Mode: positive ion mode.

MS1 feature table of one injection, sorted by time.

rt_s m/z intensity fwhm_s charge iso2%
1041 498.491 8.6e1 34 - -
1041 322.294 5.0e1 9 - -
1041 528.541 4.9e1 6 - -
1041 598.617 4.8e1 6 - -
1041 412.365 4.4e1 3 - -
1041 688.611 1.3e2 5 - -
1041 644.503 1.1e2 4 - -
1041 731.504 9.1e1 4 - -
1041 705.533 7.3e1 5 - -
1041 737.534 6.0e1 4 - -
1041 738.612 5.5e1 8 - -
1041 413.274 5.4e1 4 - -
1041 748.536 5.1e1 4 - -
1041 427.289 4.4e1 5 - -
1042 437.375 1.4e2 4 - -
1042 645.550 1.3e2 5 - -
1042 581.573 9.5e1 9 - -
1042 725.588 8.5e1 6 - -
1042 638.532 7.3e1 6 - -
1042 685.435 7.3e1 5 - -
1042 377.305 6.4e1 9 - -
1042 392.295 5.4e1 9 - -
1042 359.235 4.2e1 5 - -
1042 695.511 1.4e2 7 - -
1042 680.478 1.2e2 6 - -
1042 399.317 8.5e1 4 - -
1042 736.555 6.7e1 5 - -
1042 511.377 6.7e1 4 - -
1042 906.725 4.4e1 4 - -
1042 382.325 4.3e1 2 - -
1043 626.549 1.4e2 4 - -
1043 565.536 1.3e2 3 - -
1043 651.630 6.9e1 6 - -
1043 467.322 5.7e1 5 - -
1043 583.475 1.3e2 4 - -
1043 532.463 1.2e2 8 - -
1043 698.592 1.1e2 6 - -
1043 394.329 8.9e1 16 - -
1043 948.718 7.8e1 4 - -
1043 597.605 6.0e1 4 - -
1043 427.382 6.0e1 6 - -
1043 736.540 5.5e1 4 - -
1044 624.615 1.3e2 5 - -
1044 623.612 9.6e1 11 - -
1044 671.559 9.0e1 4 - -
1044 746.551 8.9e1 5 - -
1044 660.514 7.9e1 5 - -
1044 500.401 7.1e1 4 - -
1044 752.524 7.1e1 9 - -
1044 702.687 5.5e1 5 - -
1044 369.310 5.3e1 7 - -
1044 716.695 4.1e1 5 - -
1044 443.330 1.3e2 7 - -
1044 397.335 9.9e1 26 - -
1044 612.163 6.9e1 3 1 -
1044 760.573 6.3e1 6 - -
1045 662.631 1.4e2 2 1 -
1045 569.464 1.4e2 11 - -
1045 526.521 1.3e2 25 - -
1045 660.630 1.2e2 8 - -
1045 516.423 1.1e2 3 - -
1045 436.370 8.8e1 5 - -
1045 668.562 8.5e1 5 - -
1045 715.573 7.1e1 6 - -
1045 555.557 5.6e1 5 - -
1045 418.311 5.6e1 4 - -
1045 949.725 5.4e1 4 - -
1045 368.292 4.9e1 5 - -
1045 352.296 4.9e1 7 - -
1045 591.539 1.4e2 4 - -
1045 616.470 1.2e2 10 - -
1045 395.329 1.2e2 6 - -
1045 579.555 1.1e2 4 - -
1045 448.370 8.7e1 10 - -
1045 486.381 8.2e1 9 - -
1045 745.568 6.8e1 8 - -
1045 583.589 6.4e1 7 - -
1045 371.271 6.2e1 4 - -
1045 786.618 5.5e1 11 - -
1045 597.616 4.8e1 3 - -
1046 642.555 1.4e2 5 - -
1046 904.686 1.4e2 6 1 -
1046 712.600 1.1e2 5 - -
1046 905.701 8.7e1 3 - -
1046 413.373 5.4e1 8 - -
1046 514.522 4.8e1 10 - -
1046 215.122 4.5e1 4 - -
1046 703.550 1.2e2 5 - -
1046 525.501 1.1e2 9 - -
1046 674.624 1.1e2 5 - -
1046 654.549 9.8e1 3 - -
1046 625.508 9.5e1 3 - -
1046 651.538 9.4e1 6 - -
1046 420.331 8.9e1 7 - -
1046 488.401 8.8e1 5 - -
1046 865.621 8.7e1 3 - -
1046 649.506 7.4e1 4 - -
1046 403.293 7.2e1 22 - -
1046 741.613 6.0e1 6 - -
1046 542.546 5.7e1 7 - -
